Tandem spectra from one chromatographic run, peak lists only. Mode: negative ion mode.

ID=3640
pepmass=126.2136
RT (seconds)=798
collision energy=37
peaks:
126.2127 [100.0] 99.7301 [17.6] 78.7140 [16.7] 52.7098 [15.1]

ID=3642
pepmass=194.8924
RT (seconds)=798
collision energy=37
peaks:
126.9050 [100.0]

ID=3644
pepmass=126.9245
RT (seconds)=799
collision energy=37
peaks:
126.9050 [100.0] 127.0482 [0.6]

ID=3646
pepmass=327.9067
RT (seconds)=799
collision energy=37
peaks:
126.9051 [100.0]

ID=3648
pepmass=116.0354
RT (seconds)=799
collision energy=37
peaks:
89.0147 [100.0] 99.9665 [6.1] 101.9143 [5.7]

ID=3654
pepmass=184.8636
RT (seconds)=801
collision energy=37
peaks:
126.9051 [100.0] 184.8637 [44.6] 71.0900 [13.2]

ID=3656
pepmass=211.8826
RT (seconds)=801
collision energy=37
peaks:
126.9050 [100.0] 211.8820 [4.2]

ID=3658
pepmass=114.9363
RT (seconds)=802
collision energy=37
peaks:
114.9363 [100.0] 73.0407 [2.4]

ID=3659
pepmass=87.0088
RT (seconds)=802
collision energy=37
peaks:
72.5005 [100.0] 52.9892 [64.5] 87.0091 [60.2]

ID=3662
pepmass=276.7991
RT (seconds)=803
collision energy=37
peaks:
126.9051 [100.0] 276.7996 [88.8]

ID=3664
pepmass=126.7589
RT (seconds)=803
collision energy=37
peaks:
126.9052 [100.0]

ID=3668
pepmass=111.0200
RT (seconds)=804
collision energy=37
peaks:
111.0198 [100.0] 64.0191 [86.9] 58.5808 [66.0] 59.5318 [60.4] 90.8569 [53.9]

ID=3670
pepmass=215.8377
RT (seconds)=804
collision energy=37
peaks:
215.8378 [100.0] 126.9051 [55.1] 72.2373 [3.3]

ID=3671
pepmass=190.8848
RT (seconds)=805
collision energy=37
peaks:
190.8849 [100.0] 174.8898 [36.0] 72.2844 [4.1] 178.3783 [2.8] 117.3143 [2.7] 72.2877 [2.7] 83.7730 [2.5]

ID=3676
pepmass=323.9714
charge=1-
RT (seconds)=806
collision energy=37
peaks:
126.9051 [100.0] 251.9512 [10.2]

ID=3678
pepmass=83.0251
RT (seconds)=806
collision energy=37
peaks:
83.0250 [100.0] 72.7135 [2.8] 72.3472 [1.6]

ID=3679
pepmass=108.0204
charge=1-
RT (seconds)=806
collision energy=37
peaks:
72.5125 [100.0] 70.3465 [64.8] 58.0295 [62.1] 64.8566 [61.1] 100.3641 [55.6] 50.1318 [55.5] 99.4301 [51.2]

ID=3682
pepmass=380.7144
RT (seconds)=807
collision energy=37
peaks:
126.9049 [100.0] 380.7146 [17.4]

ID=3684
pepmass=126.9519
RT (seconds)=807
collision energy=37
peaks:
126.9050 [100.0] 127.0514 [0.5]

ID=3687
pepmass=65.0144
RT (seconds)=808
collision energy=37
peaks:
65.0145 [100.0] 64.0068 [5.3]

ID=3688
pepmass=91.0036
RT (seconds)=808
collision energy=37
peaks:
50.0034 [100.0] 80.3240 [74.4]

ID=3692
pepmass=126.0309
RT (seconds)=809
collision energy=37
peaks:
126.0312 [100.0] 98.6022 [24.6] 95.9531 [23.0]

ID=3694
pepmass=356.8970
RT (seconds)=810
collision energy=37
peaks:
126.9051 [100.0]

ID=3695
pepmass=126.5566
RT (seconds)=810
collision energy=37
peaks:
126.9048 [100.0]

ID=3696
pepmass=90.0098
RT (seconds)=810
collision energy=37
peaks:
90.0100 [100.0] 58.0642 [13.0] 55.6203 [10.9]

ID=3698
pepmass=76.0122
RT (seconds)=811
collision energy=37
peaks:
76.0121 [100.0] 71.9236 [47.9] 58.6115 [14.1] 56.0661 [12.5] 73.1292 [11.9]

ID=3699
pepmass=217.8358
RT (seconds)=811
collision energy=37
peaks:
217.8362 [100.0] 126.9051 [48.5] 65.6056 [3.7] 70.8147 [3.6] 80.0388 [3.5]

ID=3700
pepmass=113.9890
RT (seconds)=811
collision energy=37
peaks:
66.8165 [100.0] 110.8347 [96.0] 103.0723 [95.0] 111.6938 [86.7]

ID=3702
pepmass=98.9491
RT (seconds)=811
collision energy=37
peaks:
98.9492 [100.0] 82.9542 [4.2]

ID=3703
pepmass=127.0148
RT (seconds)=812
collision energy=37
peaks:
126.9052 [100.0] 127.0517 [0.7]

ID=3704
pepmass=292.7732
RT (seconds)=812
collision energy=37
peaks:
126.9051 [100.0] 292.7735 [33.0]

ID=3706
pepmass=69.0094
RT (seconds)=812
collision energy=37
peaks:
69.0095 [100.0] 60.3500 [2.8] 60.6174 [2.6]

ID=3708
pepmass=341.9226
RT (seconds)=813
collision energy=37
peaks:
126.9052 [100.0]

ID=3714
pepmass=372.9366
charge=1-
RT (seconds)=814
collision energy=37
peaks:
126.9051 [100.0]

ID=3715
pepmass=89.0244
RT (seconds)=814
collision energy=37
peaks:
89.0245 [100.0] 72.0770 [17.9] 77.8111 [14.6] 52.5820 [14.6] 78.5176 [13.3] 65.8108 [12.9]

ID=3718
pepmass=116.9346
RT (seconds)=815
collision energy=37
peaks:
116.9348 [100.0] 73.0295 [60.6] 90.0097 [23.2]

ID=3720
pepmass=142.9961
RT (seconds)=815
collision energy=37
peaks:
75.0087 [100.0] 116.0254 [16.7] 135.1296 [9.4]

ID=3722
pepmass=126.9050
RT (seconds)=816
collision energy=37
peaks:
126.9051 [100.0]

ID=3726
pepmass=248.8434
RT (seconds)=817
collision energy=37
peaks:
98.9490 [100.0] 248.8432 [14.7] 126.9049 [10.1]

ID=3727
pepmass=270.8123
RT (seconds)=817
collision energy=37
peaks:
126.9050 [100.0]

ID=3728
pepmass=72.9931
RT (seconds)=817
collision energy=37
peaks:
72.9930 [100.0] 60.7049 [41.4]

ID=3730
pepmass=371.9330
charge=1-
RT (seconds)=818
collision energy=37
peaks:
126.9049 [100.0]

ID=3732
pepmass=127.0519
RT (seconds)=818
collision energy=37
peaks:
126.9049 [100.0]

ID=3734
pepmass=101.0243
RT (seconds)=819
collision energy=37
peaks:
84.9513 [100.0]

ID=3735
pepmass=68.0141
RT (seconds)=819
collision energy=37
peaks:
68.0142 [100.0] 50.0033 [92.4]

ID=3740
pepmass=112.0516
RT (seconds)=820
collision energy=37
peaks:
112.0514 [100.0] 73.9442 [13.0] 88.6098 [12.5] 73.2646 [11.9] 58.6322 [11.9] 75.4879 [11.5] 50.7945 [11.2]

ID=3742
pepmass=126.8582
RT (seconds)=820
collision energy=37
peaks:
126.9051 [100.0]

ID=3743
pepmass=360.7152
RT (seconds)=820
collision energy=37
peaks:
126.9051 [100.0] 360.7158 [87.0] 289.8961 [6.1] 110.9355 [4.2]

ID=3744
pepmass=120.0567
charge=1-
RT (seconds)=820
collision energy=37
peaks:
120.0569 [100.0] 96.5286 [5.5] 60.9826 [5.1] 73.7282 [5.1] 73.3503 [4.9]

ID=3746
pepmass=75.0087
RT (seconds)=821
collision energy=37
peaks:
75.0088 [100.0] 72.9931 [5.7]

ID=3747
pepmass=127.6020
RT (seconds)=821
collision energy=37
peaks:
93.9163 [100.0] 67.0082 [89.8]

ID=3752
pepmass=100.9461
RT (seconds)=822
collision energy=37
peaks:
100.9462 [100.0] 84.9513 [4.1]

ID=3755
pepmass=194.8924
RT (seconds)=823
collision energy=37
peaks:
126.9051 [100.0]

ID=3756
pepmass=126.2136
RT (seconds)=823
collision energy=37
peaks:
126.2113 [100.0] 72.3265 [19.8] 81.0319 [17.7] 55.0300 [17.4]

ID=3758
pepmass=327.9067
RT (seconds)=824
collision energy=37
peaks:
126.9052 [100.0]

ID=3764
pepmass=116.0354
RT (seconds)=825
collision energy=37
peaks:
89.0146 [100.0]

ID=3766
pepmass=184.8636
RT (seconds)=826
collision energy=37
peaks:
126.9050 [100.0] 184.8636 [37.8] 71.2138 [14.0]

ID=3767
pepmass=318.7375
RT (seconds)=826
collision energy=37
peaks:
318.7385 [100.0] 126.9051 [45.8] 72.4688 [10.1] 284.4844 [6.6] 125.1976 [6.1] 72.7782 [6.0] 81.6147 [5.8] 115.7216 [5.4]
54.2800 [5.4] 60.3004 [5.3] 50.7231 [5.2]

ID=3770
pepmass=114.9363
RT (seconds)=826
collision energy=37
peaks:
114.9364 [100.0] 71.0925 [7.8] 71.0886 [3.7] 97.3891 [2.7] 79.3024 [2.0] 75.5757 [1.9] 108.3076 [1.7] 56.1734 [1.6]

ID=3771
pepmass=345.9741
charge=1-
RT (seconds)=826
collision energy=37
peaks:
100.9460 [100.0] 139.1461 [16.1] 157.1389 [13.4] 192.0069 [12.5]

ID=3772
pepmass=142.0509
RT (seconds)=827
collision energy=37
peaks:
54.0140 [100.0] 109.8510 [96.9] 54.9823 [82.3]

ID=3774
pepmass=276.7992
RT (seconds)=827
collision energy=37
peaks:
126.9051 [100.0] 276.7993 [84.0]

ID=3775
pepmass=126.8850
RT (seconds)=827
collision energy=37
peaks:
126.9050 [100.0] 127.0512 [0.5]

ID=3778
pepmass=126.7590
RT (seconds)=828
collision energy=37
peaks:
126.9051 [100.0]

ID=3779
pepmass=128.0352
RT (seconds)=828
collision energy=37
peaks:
128.0349 [100.0] 71.6336 [14.0] 71.6302 [11.0] 83.6863 [7.3] 66.1167 [6.3] 69.6117 [6.2]

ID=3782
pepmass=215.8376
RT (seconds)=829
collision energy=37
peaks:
215.8378 [100.0] 126.9052 [44.0] 71.8545 [3.4] 85.5035 [1.8]

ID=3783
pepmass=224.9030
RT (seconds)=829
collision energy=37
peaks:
126.9050 [100.0]

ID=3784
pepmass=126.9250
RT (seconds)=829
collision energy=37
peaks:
126.9050 [100.0] 127.0513 [1.2]

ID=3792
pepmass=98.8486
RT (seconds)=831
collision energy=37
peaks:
82.9542 [100.0]

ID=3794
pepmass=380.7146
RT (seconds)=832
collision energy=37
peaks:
126.9051 [100.0] 380.7146 [11.3]

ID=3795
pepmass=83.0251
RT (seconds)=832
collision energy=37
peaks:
83.0251 [100.0] 58.8653 [1.7] 52.6666 [1.7] 75.5268 [1.7] 62.1973 [1.6] 54.5523 [1.6]

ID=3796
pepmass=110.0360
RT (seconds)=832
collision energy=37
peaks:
58.0297 [100.0] 110.0358 [69.3] 78.5806 [53.8] 66.6377 [50.2] 51.3620 [49.0]

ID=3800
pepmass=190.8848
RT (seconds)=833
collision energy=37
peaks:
190.8848 [100.0] 174.8900 [44.2] 76.0125 [3.7] 178.0677 [2.7]

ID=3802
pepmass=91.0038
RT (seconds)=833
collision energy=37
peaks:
53.0629 [100.0] 50.8216 [96.7]

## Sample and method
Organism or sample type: Mus musculus
Acquired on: Thermo Q Exactive Plus Orbitrap
Sample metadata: genotype: GLS2 knockout; treatment: 5 mM glutamine resupply after glutamine-free medium; material: primary hepatocytes; time: 60 min after glutamine; chromatography: Other; HILICpak VT50 2D column (150 mm x 2.0 mm, 5 µm particle size, Shodex, Japan)
Project: GLS2KO vs WT mouse hepatocytes
